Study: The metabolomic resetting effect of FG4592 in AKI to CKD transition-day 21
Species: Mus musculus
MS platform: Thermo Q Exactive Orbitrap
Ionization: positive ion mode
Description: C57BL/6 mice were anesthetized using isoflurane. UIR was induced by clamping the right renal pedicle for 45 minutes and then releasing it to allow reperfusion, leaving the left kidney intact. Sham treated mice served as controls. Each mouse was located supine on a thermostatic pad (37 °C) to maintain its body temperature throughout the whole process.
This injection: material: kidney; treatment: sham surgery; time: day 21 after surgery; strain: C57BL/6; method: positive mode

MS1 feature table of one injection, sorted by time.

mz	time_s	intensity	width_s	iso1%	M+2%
94.5	70	8.0e6	5	-	-
83.0	70	5.7e6	5	-	-
124.0	70	5.2e6	6	6	-
111.0	70	5.2e6	5	6	-
101.0	70	4.3e6	8	-	-
87.0	70	4.0e6	5	-	-
128.0	72	2.1e8	5	3	15
110.0	72	5.6e7	6	3	13
123.0	72	5.5e7	5	5	13
82.5	72	4.3e7	6	-	-
146.0	72	3.8e7	5	3	16
100.0	72	3.5e7	5	6	15
169.0	72	2.6e7	5	1	13
129.0	72	2.6e7	5	3	18
152.0	72	2.4e7	6	9	6
129.0	72	2.2e7	5	4	21
265.0	72	2.1e7	5	23	26
219.0	72	1.8e7	6	22	26
141.1	72	1.7e7	5	2	13
105.0	72	1.6e7	5	11	18
244.0	72	1.3e7	5	14	6
118.0	72	1.2e7	5	14	17
82.0	72	1.0e7	5	-	-
90.5	72	1.0e7	6	-	-
95.0	72	9.3e6	8	-	-
126.0	72	9.2e6	5	11	18
144.0	72	7.8e6	6	-	-
83.0	72	7.3e6	4	-	-
124.0	72	6.8e6	5	4	14
224.0	72	6.4e6	4	18	-
192.1	72	6.2e6	8	9	17
167.0	72	5.5e6	6	4	-
191.1	72	5.4e6	4	9	10
156.0	72	5.2e6	5	17	14
99.5	72	5.0e6	5	-	-
164.1	72	4.9e6	6	12	15
147.0	72	4.9e6	6	-	-
101.0	72	4.6e6	5	-	-
110.0	73	4.5e7	5	4	16
123.0	73	4.3e7	6	6	17
